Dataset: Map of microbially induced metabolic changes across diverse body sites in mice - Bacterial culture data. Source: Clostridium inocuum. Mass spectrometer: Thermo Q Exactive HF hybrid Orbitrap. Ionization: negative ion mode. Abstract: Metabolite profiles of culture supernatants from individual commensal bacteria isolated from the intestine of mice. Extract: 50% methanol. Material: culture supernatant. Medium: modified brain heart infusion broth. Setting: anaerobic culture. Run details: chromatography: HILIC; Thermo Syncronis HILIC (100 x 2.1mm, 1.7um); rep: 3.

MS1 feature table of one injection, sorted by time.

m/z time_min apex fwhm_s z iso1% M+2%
259.107 1.53 5.8e4 15 1 20 -
200.092 1.53 5.3e4 10 1 8 -
241.107 1.53 5.2e4 6 1 13 -
253.049 1.53 4.3e4 5 1 16 -
126.055 1.53 1.8e4 6 - - -
248.092 1.53 1.3e4 7 - - -
302.099 1.53 1.2e4 5 - - -
151.039 1.54 7.6e4 5 - - -
248.998 1.54 4.4e4 12 - - -
382.149 1.54 3.4e4 11 - - -
246.004 1.54 2.2e4 11 - - -
191.968 1.54 1.9e4 16 - - -
187.097 1.54 1.6e4 11 - - -
272.092 1.54 1.2e4 5 - - -
139.039 1.54 1.1e4 7 - - -
87.008 1.55 5.7e4 10 - - -
102.019 1.55 2.5e4 11 - - -
197.045 1.55 2.4e4 7 - - -
409.309 1.55 1.3e4 11 - - -
117.055 1.55 1.2e4 10 - - -
232.064 1.55 1.1e4 6 - - -
297.133 1.56 9.9e4 16 1 19 -
130.050 1.56 7.2e4 9 - - -
204.040 1.56 3.9e4 11 - - -
221.044 1.56 3.4e4 8 1 15 -
172.954 1.56 2.5e4 14 - - -
180.923 1.56 1.9e4 9 - - -
159.065 1.56 1.7e4 9 - - -
198.076 1.56 1.6e4 12 - - -
387.164 1.56 1.5e4 8 - - -
178.050 1.56 1.4e4 7 - - -
159.029 1.56 1.4e4 7 - - -
388.222 1.56 1.2e4 7 - - -
191.072 1.56 1.2e4 9 - - -
156.102 1.56 1.1e4 9 - - -
176.038 1.56 1.1e4 9 - - -
382.197 1.57 8.5e4 9 1 20 -
191.965 1.57 7.8e4 14 1 10 -
131.071 1.57 5.1e4 10 - - -
196.097 1.57 3.9e4 8 1 14 -
141.019 1.57 2.7e4 14 - - -
113.006 1.57 2.6e4 4 - - -
305.113 1.57 2.6e4 12 - - -
156.996 1.57 2.5e4 5 - - -
194.905 1.57 2.2e4 22 - - -
271.165 1.57 2.1e4 10 - - -
174.962 1.57 1.7e4 11 - - -
161.081 1.57 1.3e4 9 - - -
147.029 1.57 1.2e4 9 - - -
346.915 1.57 1.2e4 8 - - -
84.938 1.57 1.1e4 21 - - -
333.109 1.58 9.1e4 16 1 15 31
115.943 1.58 4.1e4 7 - - -
144.955 1.58 3.0e4 14 - - -
255.170 1.58 2.5e4 9 - - -
192.963 1.58 1.8e4 13 - - -
143.034 1.58 1.4e4 12 - - -
163.060 1.58 1.2e4 19 - - -
128.035 1.60 7.3e4 13 - - -
155.873 1.60 4.8e4 14 - - -
145.050 1.60 3.0e4 11 - - -
470.237 1.60 2.6e4 8 1 30 -
158.938 1.60 1.4e4 12 - - -
298.061 1.60 1.4e4 14 - - -
285.181 1.60 1.4e4 9 - - -
124.954 1.60 1.3e4 20 - - -
354.238 1.60 1.2e4 10 - - -
303.082 1.60 1.2e4 10 - - -
212.092 1.60 1.1e4 11 - - -
137.966 1.60 1.1e4 41 - - -
157.870 1.60 1.1e4 15 - - -
134.865 1.61 9.9e4 24 - - -
257.149 1.61 8.7e4 10 1 13 -
306.093 1.61 6.7e4 12 - - -
296.064 1.61 5.3e4 12 - - -
146.927 1.61 4.9e4 3 - - -
137.035 1.61 3.4e4 15 - - -
188.970 1.61 3.3e4 16 - - -
202.928 1.61 2.4e4 12 - - -
174.101 1.61 2.2e4 7 - - -
219.051 1.61 2.1e4 4 - - -
339.154 1.61 1.9e4 10 - - -
101.024 1.61 1.7e4 11 - - -
228.033 1.61 1.7e4 12 - - -
299.196 1.61 1.4e4 10 - - -
188.941 1.61 1.2e4 17 - - -
96.960 1.62 2.1e4 6 - - -
113.024 1.62 1.5e4 12 - - -
100.929 1.62 1.3e4 6 - - -
100.952 1.63 9.2e4 5 - - -
87.045 1.63 3.6e4 9 - - -
120.996 1.63 2.6e4 17 - - -
136.861 1.63 2.0e4 24 - - -
100.940 1.63 1.5e4 7 - - -
100.938 1.63 1.2e4 17 - - -
119.036 1.63 1.2e4 14 - - -
166.053 1.64 5.2e4 16 - - -
237.978 1.64 4.8e4 4 - - -
204.069 1.64 4.0e4 7 - - -
229.082 1.64 3.7e4 7 - - -
